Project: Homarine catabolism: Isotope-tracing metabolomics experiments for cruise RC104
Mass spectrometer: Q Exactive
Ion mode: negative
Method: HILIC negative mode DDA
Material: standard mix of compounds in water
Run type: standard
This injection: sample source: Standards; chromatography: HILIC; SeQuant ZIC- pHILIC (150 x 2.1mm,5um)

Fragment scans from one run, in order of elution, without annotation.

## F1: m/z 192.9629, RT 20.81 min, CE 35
152.9826: 100 | 94.9918: 93 | 192.9626: 32 | 174.9644: 11 | 82.0398: 10 | 152.9165: 7 | 152.9537: 7 | 74.9925: 7 |
124.0504: 6 | 151.0614: 6

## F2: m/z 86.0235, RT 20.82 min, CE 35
86.0235: 100 | 59.8683: 4 | 56.5991: 3 | 84.1824: 3

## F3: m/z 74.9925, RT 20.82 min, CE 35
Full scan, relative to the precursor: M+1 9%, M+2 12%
74.9926: 100 | 59.9661: 1

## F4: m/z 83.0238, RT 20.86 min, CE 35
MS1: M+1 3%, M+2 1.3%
83.0238: 100 | 65.0132: 2 | 68.0004: 1 | 56.0004: 1 | 75.0868: 1 | 68.0798: 1

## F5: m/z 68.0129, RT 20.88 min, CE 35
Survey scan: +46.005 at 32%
68.0129: 100 | 50.0024: 37 | 65.9973: 3

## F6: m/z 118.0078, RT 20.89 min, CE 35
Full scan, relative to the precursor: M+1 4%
94.9918: 100 | 64.0181: 24 | 91.0289: 19 | 65.0133: 18 | 77.0132: 11 | 100.9247: 4 | 50.0025: 4 | 90.0087: 3 |
91.0119: 3

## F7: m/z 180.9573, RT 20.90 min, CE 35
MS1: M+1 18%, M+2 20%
74.9926: 100 | 140.9645: 42 | 158.9752: 18 | 180.9572: 5 | 82.0398: 4

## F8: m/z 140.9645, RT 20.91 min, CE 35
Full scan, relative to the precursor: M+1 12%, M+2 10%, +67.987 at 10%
74.9926: 100 | 63.9612: 5 | 99.0551: 4 | 114.0087: 3

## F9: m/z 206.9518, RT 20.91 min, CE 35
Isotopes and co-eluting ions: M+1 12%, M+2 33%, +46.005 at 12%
206.9518: 100 | 132.9834: 7 | 74.9925: 2 | 126.9040: 1 | 168.9602: 1 | 109.0394: 1 | 82.0399: 1 | 188.9412: 1 |
136.0505: 1 | 165.0769: 1

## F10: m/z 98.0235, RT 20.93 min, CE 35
98.0235: 100 | 66.0086: 4 | 80.0242: 3 | 70.0286: 3 | 68.0240: 1 | 50.0637: 1 | 64.0075: 1

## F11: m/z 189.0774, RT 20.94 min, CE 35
148.9610: 100 | 74.9926: 18 | 189.0776: 14 | 147.0667: 11 | 148.0508: 11 | 106.0399: 10 | 174.9404: 9 | 162.0664: 9 |
132.9832: 7 | 120.0557: 7

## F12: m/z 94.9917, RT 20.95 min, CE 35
94.9918: 100 | 76.9688: 28 | 58.9707: 3

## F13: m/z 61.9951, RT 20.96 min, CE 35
61.9872: 100 | 61.9952: 45 | 60.9919: 1

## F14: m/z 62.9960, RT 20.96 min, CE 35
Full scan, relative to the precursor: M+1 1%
62.9961: 100 | 60.9919: 1

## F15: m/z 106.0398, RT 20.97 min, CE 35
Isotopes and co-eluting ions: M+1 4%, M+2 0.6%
106.0399: 100 | 65.0133: 14 | 64.0181: 10 | 79.0289: 1

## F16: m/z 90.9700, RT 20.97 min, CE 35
90.9702: 100 | 50.0024: 11 | 74.9896: 10 | 64.0180: 2 | 59.9662: 1 | 65.0133: 1 | 62.9539: 1 | 75.9612: 1

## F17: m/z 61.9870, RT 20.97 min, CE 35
61.9872: 100 | 61.9952: 42 | 60.9919: 1

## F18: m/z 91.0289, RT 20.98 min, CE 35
91.0289: 100 | 50.0024: 25 | 74.9896: 12 | 64.0180: 5 | 65.0133: 2 | 59.9662: 1 | 75.9609: 1

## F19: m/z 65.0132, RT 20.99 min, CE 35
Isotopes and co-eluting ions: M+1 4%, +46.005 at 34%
65.0133: 100 | 64.0055: 2

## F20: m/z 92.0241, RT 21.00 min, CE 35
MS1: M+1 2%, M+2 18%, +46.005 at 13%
65.0133: 100 | 92.0242: 65 | 50.0024: 7

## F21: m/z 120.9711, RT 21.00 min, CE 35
94.9918: 100 | 120.9712: 29

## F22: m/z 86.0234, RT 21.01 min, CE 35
86.0235: 100 | 70.4478: 4 | 68.0129: 3 | 72.6757: 3 | 69.1034: 3 | 73.6698: 3 | 55.5213: 3 | 52.1836: 3 |
62.8581: 3 | 67.5866: 2

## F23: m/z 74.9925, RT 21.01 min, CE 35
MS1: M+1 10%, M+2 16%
74.9926: 100 | 59.9661: 1

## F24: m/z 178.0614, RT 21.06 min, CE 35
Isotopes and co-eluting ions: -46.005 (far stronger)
178.0619: 100 | 151.0503: 62 | 61.9871: 61 | 109.0395: 55 | 136.0504: 54 | 119.0239: 49 | 137.0345: 43 | 82.0397: 36 |
81.0447: 36 | 107.0238: 32

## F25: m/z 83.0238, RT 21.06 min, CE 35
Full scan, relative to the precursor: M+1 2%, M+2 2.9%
83.0239: 100 | 65.0133: 1 | 68.0005: 1

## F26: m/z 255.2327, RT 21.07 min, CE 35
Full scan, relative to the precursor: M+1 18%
255.2328: 100 | 236.9085: 2 | 148.9609: 2 | 172.9758: 2 | 241.9231: 1 | 74.9926: 1 | 192.9509: 1 | 214.9331: 1 |
241.9108: 1 | 228.9327: 1

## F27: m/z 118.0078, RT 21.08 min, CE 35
94.9918: 100 | 64.0180: 25 | 91.0289: 20 | 65.0133: 18 | 77.0133: 11 | 100.9248: 6 | 91.0120: 4 | 50.0025: 4

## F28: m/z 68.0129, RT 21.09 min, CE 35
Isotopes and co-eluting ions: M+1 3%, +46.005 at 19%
68.0130: 100 | 50.0024: 34 | 65.9973: 3

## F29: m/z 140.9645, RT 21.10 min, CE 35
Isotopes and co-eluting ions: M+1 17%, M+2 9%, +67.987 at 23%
74.9926: 100 | 63.9612: 7 | 99.0553: 3

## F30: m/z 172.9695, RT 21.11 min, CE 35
154.9589: 100 | 132.9833: 39 | 74.9926: 20 | 90.9702: 9 | 146.0350: 8 | 132.0558: 7 | 65.0133: 6 | 119.0241: 5 |
91.0290: 4

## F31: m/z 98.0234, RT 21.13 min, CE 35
98.0235: 100 | 70.0286: 4 | 66.0086: 4 | 80.0130: 3 | 80.0242: 3 | 68.0130: 2 | 61.0156: 1

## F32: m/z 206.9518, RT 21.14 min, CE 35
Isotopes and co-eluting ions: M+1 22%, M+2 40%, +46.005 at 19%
206.9518: 100 | 132.9831: 8 | 74.9925: 2 | 126.9039: 1 | 168.9602: 1 | 148.9604: 1 | 82.0397: 1 | 188.9409: 1 |
65.9973: 1

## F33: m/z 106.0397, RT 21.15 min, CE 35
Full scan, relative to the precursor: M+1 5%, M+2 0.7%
106.0398: 100 | 65.0133: 16 | 64.0180: 12 | 102.9221: 1

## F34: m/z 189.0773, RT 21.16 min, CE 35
148.9609: 100 | 74.9926: 20 | 189.0775: 12 | 147.0667: 11 | 106.0399: 10 | 148.0508: 10 | 162.0664: 9 | 65.0132: 8 |
174.9404: 8 | 120.0556: 6

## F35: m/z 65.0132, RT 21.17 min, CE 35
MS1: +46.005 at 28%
65.0133: 100 | 64.0055: 2

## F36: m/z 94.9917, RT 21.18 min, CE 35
94.9918: 100 | 76.9688: 27 | 58.9707: 3 | 68.0129: 1

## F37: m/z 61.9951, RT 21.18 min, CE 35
61.9872: 100 | 61.9952: 45 | 60.9919: 1

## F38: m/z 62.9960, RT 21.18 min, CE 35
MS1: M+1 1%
62.9961: 100 | 60.9919: 1

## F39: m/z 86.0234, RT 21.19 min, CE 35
86.0235: 100 | 68.0130: 4 | 58.0285: 4

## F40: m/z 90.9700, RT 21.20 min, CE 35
90.9701: 100 | 50.0024: 17 | 74.9895: 11 | 64.0180: 3 | 65.0134: 1 | 59.9661: 1 | 65.0340: 1 | 74.0889: 1 |
65.0361: 1 | 64.9619: 1

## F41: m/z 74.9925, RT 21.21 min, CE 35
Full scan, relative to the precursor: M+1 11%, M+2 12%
74.9925: 100 | 59.9660: 1

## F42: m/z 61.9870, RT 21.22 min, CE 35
61.9872: 100 | 61.9952: 46 | 60.9919: 1

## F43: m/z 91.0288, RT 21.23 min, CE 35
91.0289: 100 | 50.0024: 24 | 74.9895: 17 | 64.0180: 4 | 65.0133: 2 | 59.9660: 2 | 84.8729: 1

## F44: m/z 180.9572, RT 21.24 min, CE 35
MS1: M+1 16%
74.9926: 100 | 140.9646: 44 | 158.9753: 18 | 180.9571: 4 | 82.0397: 3

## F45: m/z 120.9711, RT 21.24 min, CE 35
94.9918: 100 | 120.9712: 29

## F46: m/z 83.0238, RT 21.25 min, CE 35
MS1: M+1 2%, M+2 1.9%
83.0238: 100 | 65.0133: 2 | 65.9973: 1

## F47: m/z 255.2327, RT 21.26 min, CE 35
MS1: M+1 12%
255.2328: 100 | 148.9608: 2 | 241.9231: 2 | 74.9925: 2 | 172.9759: 2 | 214.9330: 1 | 236.9079: 1 | 188.9536: 1 |
228.0884: 1 | 174.9401: 1

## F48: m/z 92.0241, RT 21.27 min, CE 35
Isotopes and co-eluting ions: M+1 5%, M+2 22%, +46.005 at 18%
65.0133: 100 | 92.0242: 70 | 50.0024: 7

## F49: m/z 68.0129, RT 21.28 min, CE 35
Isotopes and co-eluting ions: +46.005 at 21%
68.0130: 100 | 50.0024: 32 | 65.9973: 3

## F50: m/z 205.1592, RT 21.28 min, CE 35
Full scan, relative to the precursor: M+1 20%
205.1592: 100 | 74.9926: 3 | 178.0616: 1 | 148.9611: 1 | 163.0618: 1 | 65.9973: 1 | 136.0507: 1 | 76.9901: 1 |
82.0398: 1 | 109.0394: 1

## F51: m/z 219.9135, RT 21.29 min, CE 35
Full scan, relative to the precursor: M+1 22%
74.9926: 100 | 82.0398: 74 | 205.2526: 26 | 116.1092: 22 | 179.8500: 21 | 50.9229: 20 | 150.0659: 20 | 108.0005: 18 |
76.0471: 18 | 52.9052: 16

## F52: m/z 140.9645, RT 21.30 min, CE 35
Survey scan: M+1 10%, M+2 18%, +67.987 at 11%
74.9926: 100 | 63.9612: 7 | 99.0552: 4

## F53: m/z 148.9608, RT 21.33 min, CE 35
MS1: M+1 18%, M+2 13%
148.9609: 100 | 74.9926: 56 | 106.0398: 8 | 65.9973: 3 | 82.0398: 2 | 122.0349: 2 | 75.9933: 2

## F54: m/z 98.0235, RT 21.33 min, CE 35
98.0235: 100 | 66.0085: 5 | 70.0286: 4 | 80.0241: 3 | 80.0129: 3 | 54.0257: 1 | 87.9453: 1

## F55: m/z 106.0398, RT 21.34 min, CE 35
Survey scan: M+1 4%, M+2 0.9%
106.0399: 100 | 65.0133: 16 | 64.0181: 11 | 79.0290: 1

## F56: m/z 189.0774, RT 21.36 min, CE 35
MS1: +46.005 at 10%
148.9609: 100 | 74.9926: 19 | 189.0776: 12 | 174.9402: 11 | 106.0399: 10 | 147.0668: 10 | 162.0666: 9 | 132.9834: 7 |
148.0506: 7 | 120.0555: 6

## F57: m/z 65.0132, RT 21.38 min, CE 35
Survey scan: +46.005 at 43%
65.0133: 100 | 64.0055: 2

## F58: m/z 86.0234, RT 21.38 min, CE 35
86.0235: 100 | 73.6479: 3 | 74.7523: 3 | 58.0285: 3 | 60.4201: 3 | 80.4981: 3 | 75.8570: 3 | 69.8596: 3

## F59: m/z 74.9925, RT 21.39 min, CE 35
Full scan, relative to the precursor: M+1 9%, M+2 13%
74.9926: 100 | 59.9661: 1

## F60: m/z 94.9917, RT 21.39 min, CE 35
94.9918: 100 | 76.9688: 27 | 58.9707: 3

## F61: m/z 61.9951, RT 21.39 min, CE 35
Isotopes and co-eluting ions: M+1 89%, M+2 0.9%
61.9872: 100 | 61.9952: 45 | 60.9919: 1

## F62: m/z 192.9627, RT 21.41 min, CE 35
152.9826: 100 | 94.9918: 98 | 192.9626: 36 | 82.0398: 12 | 151.0617: 9 | 174.9647: 8 | 152.9167: 8 | 190.9742: 7 |
166.0614: 7 | 74.9927: 7

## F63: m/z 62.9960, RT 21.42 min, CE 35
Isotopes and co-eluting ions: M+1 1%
62.9961: 100 | 60.9919: 1

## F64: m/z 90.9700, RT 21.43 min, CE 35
90.9701: 100 | 50.0024: 13 | 74.9895: 11 | 64.0181: 2 | 59.9660: 1 | 66.0294: 1

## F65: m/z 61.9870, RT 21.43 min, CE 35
61.9871: 100 | 61.9952: 46 | 60.9919: 1

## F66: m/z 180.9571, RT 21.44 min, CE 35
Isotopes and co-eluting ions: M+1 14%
74.9926: 100 | 140.9646: 46 | 158.9754: 13 | 82.0397: 3

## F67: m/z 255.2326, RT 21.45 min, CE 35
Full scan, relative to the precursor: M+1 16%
255.2329: 100 | 148.9610: 3 | 217.7648: 3 | 74.9926: 3 | 241.9225: 2 | 188.9535: 2 | 172.9761: 1 | 214.9336: 1 |
236.9088: 1 | 250.9399: 1

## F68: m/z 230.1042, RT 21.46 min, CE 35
190.9741: 100 | 74.9926: 71 | 94.9918: 46 | 106.0399: 27 | 230.1045: 25 | 148.9612: 25 | 65.9973: 23 | 190.9188: 19 |
130.0400: 19 | 176.8771: 17

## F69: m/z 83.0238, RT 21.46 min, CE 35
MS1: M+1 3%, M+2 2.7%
83.0238: 100 | 65.0133: 2 | 68.0003: 1

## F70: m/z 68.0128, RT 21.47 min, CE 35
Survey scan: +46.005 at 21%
68.0130: 100 | 50.0024: 36 | 65.9973: 3

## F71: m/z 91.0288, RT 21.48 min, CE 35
91.0290: 100 | 50.0024: 21 | 74.9896: 15 | 64.0180: 3 | 59.9661: 2 | 65.0135: 1 | 65.0338: 1 | 77.0195: 1

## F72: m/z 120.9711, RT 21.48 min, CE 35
94.9918: 100 | 120.9712: 29

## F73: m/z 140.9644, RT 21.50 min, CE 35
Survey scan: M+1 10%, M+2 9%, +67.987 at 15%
74.9926: 100 | 63.9612: 6

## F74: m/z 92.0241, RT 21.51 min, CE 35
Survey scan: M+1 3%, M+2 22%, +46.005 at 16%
65.0133: 100 | 92.0241: 65 | 50.0024: 8

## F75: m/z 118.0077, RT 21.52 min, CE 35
94.9918: 100 | 64.0180: 22 | 91.0290: 17 | 65.0133: 16 | 77.0133: 13 | 100.9248: 5 | 67.0289: 4

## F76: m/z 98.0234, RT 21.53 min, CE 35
98.0235: 100 | 66.0085: 3 | 80.0242: 2 | 80.0128: 2 | 70.0285: 2 | 68.0127: 1 | 68.0243: 1 | 64.0150: 1

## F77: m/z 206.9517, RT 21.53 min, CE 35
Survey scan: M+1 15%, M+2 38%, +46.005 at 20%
206.9519: 100 | 132.9833: 7 | 74.9925: 3 | 126.9037: 1 | 188.9414: 1 | 180.0767: 1 | 140.9648: 1 | 204.9384: 1 |
122.0346: 1

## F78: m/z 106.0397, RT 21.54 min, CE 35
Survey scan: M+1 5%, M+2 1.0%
106.0398: 100 | 65.0133: 15 | 64.0180: 11 | 79.0289: 1 | 102.9222: 1

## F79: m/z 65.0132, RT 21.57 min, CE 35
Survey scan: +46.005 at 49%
65.0133: 100 | 64.0055: 2

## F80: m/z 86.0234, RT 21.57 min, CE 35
86.0235: 100 | 70.5336: 3 | 84.2864: 3 | 58.4835: 3 | 73.5376: 3 | 54.3500: 3 | 56.3923: 2 | 84.4114: 2

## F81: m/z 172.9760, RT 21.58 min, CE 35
154.9588: 100 | 132.9832: 40 | 172.9761: 35 | 74.9926: 19 | 90.9701: 10 | 146.0350: 8 | 132.0556: 8 | 65.0133: 5 |
119.0239: 5 | 91.0289: 4

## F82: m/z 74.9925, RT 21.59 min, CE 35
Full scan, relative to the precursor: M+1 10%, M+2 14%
74.9926: 100

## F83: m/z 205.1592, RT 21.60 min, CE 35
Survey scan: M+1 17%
205.1593: 100 | 74.9926: 3 | 178.0616: 1 | 136.0508: 1 | 76.9901: 1 | 148.9609: 1 | 119.0240: 1 | 56.9946: 1 |
82.0399: 1 | 135.0654: 1

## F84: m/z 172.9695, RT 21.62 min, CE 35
154.9589: 100 | 132.9833: 40 | 74.9926: 20 | 90.9701: 10 | 146.0350: 9 | 132.0557: 8 | 119.0240: 6 | 65.0133: 5 |
106.0399: 3 | 91.0289: 3

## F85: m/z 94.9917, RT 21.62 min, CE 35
94.9918: 100 | 76.9688: 28 | 58.9707: 3

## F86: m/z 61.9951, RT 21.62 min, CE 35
61.9872: 100 | 61.9952: 45 | 60.9919: 1

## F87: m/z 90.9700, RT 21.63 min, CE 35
90.9701: 100 | 50.0024: 14 | 74.9895: 10 | 64.0180: 3 | 65.0133: 1 | 73.9335: 1 | 73.9749: 1

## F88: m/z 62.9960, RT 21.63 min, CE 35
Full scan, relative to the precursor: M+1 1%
62.9961: 100 | 60.9919: 1

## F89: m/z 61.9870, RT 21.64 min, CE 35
61.9872: 100 | 61.9952: 47 | 60.9919: 1

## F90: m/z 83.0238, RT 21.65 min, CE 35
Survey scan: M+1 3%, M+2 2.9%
83.0238: 100 | 65.0133: 2 | 65.9973: 1 | 68.0004: 1 | 56.0003: 1

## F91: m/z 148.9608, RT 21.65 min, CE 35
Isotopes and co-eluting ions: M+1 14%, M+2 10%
148.9609: 100 | 74.9926: 55 | 106.0399: 9 | 122.0348: 3 | 65.0133: 3 | 65.9973: 2 | 81.0446: 2 | 121.0509: 2 |
107.0239: 2

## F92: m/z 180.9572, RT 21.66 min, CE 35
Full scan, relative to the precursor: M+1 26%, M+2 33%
74.9926: 100 | 140.9646: 48 | 158.9752: 16 | 82.0399: 4 | 180.9575: 4 | 154.0403: 3

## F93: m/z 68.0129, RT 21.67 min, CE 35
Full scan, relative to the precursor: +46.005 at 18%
68.0129: 100 | 50.0024: 36 | 65.9973: 3

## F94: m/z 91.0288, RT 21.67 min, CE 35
91.0289: 100 | 50.0024: 19 | 74.9895: 18 | 64.0180: 4 | 65.0131: 2 | 59.9660: 2 | 69.9475: 1 | 76.9690: 1 |
59.9800: 1

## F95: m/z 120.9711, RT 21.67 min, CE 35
94.9918: 100 | 120.9712: 30

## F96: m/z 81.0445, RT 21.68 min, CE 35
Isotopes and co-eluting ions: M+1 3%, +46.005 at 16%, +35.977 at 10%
81.0446: 100 | 65.0133: 17 | 64.0180: 5 | 54.9840: 1 | 51.9456: 1

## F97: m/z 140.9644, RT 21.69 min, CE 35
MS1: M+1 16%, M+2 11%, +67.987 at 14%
74.9926: 100 | 63.9613: 6 | 99.0551: 5

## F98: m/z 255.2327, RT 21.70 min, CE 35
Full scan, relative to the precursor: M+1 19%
255.2329: 100 | 241.9236: 3 | 148.9608: 2 | 236.9079: 2 | 214.9336: 1 | 172.9759: 1 | 74.9925: 1 | 188.9535: 1 |
220.1082: 1 | 236.9204: 1

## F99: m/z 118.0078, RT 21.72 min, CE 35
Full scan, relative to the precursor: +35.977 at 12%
94.9918: 100 | 64.0180: 24 | 91.0289: 19 | 65.0133: 16 | 77.0133: 11 | 100.9246: 4 | 50.0023: 4

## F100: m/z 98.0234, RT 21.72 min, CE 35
98.0235: 100 | 66.0086: 4 | 70.0287: 3 | 80.0241: 3 | 80.0128: 2 | 85.0193: 1 | 65.0064: 1

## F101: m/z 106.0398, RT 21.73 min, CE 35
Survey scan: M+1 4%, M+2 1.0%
106.0399: 100 | 65.0133: 15 | 64.0180: 12 | 79.0290: 1 | 87.9241: 1

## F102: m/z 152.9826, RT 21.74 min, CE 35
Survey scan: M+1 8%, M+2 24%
152.9826: 100 | 94.9918: 2 | 134.9719: 1 | 82.0286: 1 | 111.0552: 1 | 134.9595: 1 | 74.9925: 1 | 111.0187: 1

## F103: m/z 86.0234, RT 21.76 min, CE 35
86.0235: 100 | 68.0130: 4 | 62.2410: 3 | 58.2765: 3 | 72.1268: 3 | 73.6027: 3 | 50.1130: 3

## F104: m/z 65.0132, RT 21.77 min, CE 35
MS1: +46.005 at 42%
65.0133: 100 | 64.0054: 2

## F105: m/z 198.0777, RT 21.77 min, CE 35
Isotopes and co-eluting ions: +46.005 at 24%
171.0669: 100 | 172.9762: 47 | 198.0777: 40 | 132.9831: 40 | 157.0512: 35 | 65.0133: 32 | 74.9926: 31 | 156.0558: 27 |
154.9586: 21 | 130.0400: 18

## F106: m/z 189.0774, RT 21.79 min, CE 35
148.9609: 100 | 74.9926: 20 | 189.0774: 12 | 106.0399: 11 | 174.9404: 11 | 162.0665: 10 | 148.0507: 10 | 147.0667: 10 |
132.9834: 9 | 65.0133: 7

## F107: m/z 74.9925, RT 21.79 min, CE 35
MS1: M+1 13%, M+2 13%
74.9926: 100 | 59.9661: 1

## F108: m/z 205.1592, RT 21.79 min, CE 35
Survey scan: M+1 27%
205.1593: 100 | 74.9926: 2 | 178.0614: 2 | 164.0457: 1 | 76.9900: 1 | 189.1279: 1 | 82.0398: 1 | 163.0619: 1 |
148.9611: 1 | 151.0499: 1

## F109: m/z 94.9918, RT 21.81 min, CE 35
94.9918: 100 | 76.9688: 28 | 58.9707: 3 | 68.0129: 1

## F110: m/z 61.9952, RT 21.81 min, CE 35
61.9872: 100 | 61.9952: 45 | 60.9919: 1

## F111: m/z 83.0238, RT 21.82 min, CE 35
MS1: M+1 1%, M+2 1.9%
83.0238: 100 | 65.0133: 1 | 68.0004: 1 | 65.9972: 1

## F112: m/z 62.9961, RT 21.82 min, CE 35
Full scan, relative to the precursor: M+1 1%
62.9961: 100 | 60.9919: 1

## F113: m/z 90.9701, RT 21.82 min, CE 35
90.9701: 100 | 50.0024: 19 | 74.9895: 10 | 64.0180: 3 | 65.0133: 2 | 59.9662: 1 | 64.0054: 1 | 85.9412: 1

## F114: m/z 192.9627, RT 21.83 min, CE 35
152.9827: 100 | 94.9918: 94 | 192.9627: 31 | 174.9647: 12 | 152.9169: 10 | 82.0399: 10 | 151.0617: 9 | 74.9927: 6 |
166.0618: 6 | 134.0352: 6

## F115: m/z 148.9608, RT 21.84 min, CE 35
148.9609: 100 | 74.9926: 59 | 106.0399: 9 | 122.0348: 3 | 107.0239: 2 | 121.0508: 2 | 65.9973: 2 | 65.0132: 2 |
81.0444: 2

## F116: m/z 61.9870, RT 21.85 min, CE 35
61.9871: 100 | 61.9952: 47 | 60.9919: 1

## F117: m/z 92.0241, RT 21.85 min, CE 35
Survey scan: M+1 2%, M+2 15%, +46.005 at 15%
65.0133: 100 | 92.0242: 69 | 50.0024: 8

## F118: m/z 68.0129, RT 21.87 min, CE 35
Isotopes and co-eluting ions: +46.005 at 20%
68.0130: 100 | 50.0024: 37 | 65.9973: 3
